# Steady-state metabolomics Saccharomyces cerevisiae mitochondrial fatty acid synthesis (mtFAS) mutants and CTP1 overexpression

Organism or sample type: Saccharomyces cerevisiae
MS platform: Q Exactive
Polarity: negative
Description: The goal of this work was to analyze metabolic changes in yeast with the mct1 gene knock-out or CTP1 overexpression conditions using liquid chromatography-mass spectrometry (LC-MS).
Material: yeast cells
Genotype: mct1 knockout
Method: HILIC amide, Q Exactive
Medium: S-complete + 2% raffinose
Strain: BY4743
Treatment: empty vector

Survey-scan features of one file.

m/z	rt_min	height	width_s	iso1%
122.025	6.10	2.8e6	2	-
111.020	6.10	2.0e6	2	-
109.041	6.10	9.7e6	1	-
117.021	6.10	1.5e6	2	-
515.226	6.11	2.5e6	1	27
487.195	6.11	1.3e6	1	24
83.025	6.12	4.6e6	1	-
85.004	6.12	4.4e6	7	-
108.021	6.12	1.4e6	1	-
134.895	6.12	9.4e6	2	-
122.025	6.12	3.8e6	1	7
136.892	6.12	3.0e6	2	-
147.067	6.12	1.8e6	2	-
217.003	6.15	2.5e6	1	-
109.041	6.16	5.4e6	1	5
83.025	6.16	4.8e6	1	-
91.030	6.16	3.3e6	2	5
93.010	6.16	2.3e6	3	-
98.025	6.16	2.2e6	1	5
122.036	6.16	2.2e6	2	-
132.057	6.16	2.2e6	2	8
130.041	6.16	2.1e6	2	-
124.052	6.16	1.8e6	2	-
148.052	6.16	1.8e6	2	-
95.025	6.16	1.7e6	2	-
136.052	6.16	1.6e6	1	-
145.052	6.16	1.4e6	2	-
99.020	6.16	1.3e6	2	-
131.037	6.16	1.3e6	2	-
107.025	6.16	1.3e6	2	-
85.005	6.17	1.6e6	1	-
85.004	6.18	3.9e6	2	-
96.960	6.18	3.2e6	1	-
134.048	6.18	4.4e6	36	-
122.025	6.18	1.4e6	3	-
296.100	6.19	1.3e6	3	10
89.025	6.20	5.4e6	2	-
488.198	6.21	1.6e6	4	20
89.025	6.22	1.0e7	1	-
487.195	6.23	7.1e6	4	-
348.983	6.23	5.2e6	10	-
270.951	6.24	1.3e6	7	9
210.945	6.24	9.8e6	9	-
125.929	6.24	2.2e6	9	-
252.941	6.24	1.8e6	9	8
231.068	6.24	1.8e6	5	10
334.013	6.25	1.5e6	12	23
156.013	6.26	5.8e6	7	16
112.024	6.26	5.5e6	7	-
187.042	6.26	4.6e6	8	7
151.026	6.26	4.2e6	7	7
255.935	6.26	3.2e6	9	-
375.131	6.27	1.4e6	7	-
343.072	6.28	1.4e6	6	25
134.895	6.35	1.0e7	12	-
136.892	6.35	3.2e6	12	-
147.067	6.35	2.2e6	15	8
106.041	6.36	2.3e6	1	7
494.085	6.37	1.7e6	8	-
239.988	6.38	2.4e6	7	-
96.960	6.38	1.4e6	2	-
98.025	6.40	1.6e6	10	5
176.002	6.41	2.0e6	8	8
96.960	6.42	1.4e6	6	-
89.025	6.45	4.7e6	4	-
116.929	6.49	3.2e6	14	-
135.032	6.50	2.1e6	21	-
188.098	6.52	1.4e6	4	-
288.018	6.58	2.3e6	8	-
142.088	6.58	3.3e6	7	9
384.182	6.60	4.4e6	5	-
273.070	6.60	4.0e6	7	10
144.103	6.60	3.4e6	9	9
399.175	6.60	1.5e6	5	-
115.921	6.60	1.6e6	8	-
376.142	6.60	3.2e6	7	-
442.105	6.61	2.0e6	8	28
217.003	6.64	4.1e6	32	8
215.083	6.64	4.0e6	8	-
188.098	6.65	1.7e6	5	-
88.041	6.66	6.6e6	2	4
188.100	6.66	1.6e6	10	-
318.028	6.67	4.7e6	6	15
146.082	6.67	2.0e6	6	8
201.026	6.67	2.7e6	38	-
109.041	6.73	1.7e6	3	-
229.119	6.74	1.4e6	5	16
109.041	6.75	2.6e6	1	-
128.072	6.75	2.4e6	5	8
245.039	6.75	2.2e6	3	7
271.987	6.76	1.3e6	4	8
164.063	6.77	2.1e6	6	-
184.062	6.77	2.1e6	8	-
154.051	6.77	1.4e6	5	12
146.966	6.77	1.8e6	11	-
98.025	6.77	1.5e6	6	-
116.929	6.78	5.9e6	2	-
109.041	6.78	3.3e6	1	-
164.065	6.78	2.8e6	3	-
246.075	6.78	1.3e6	8	-
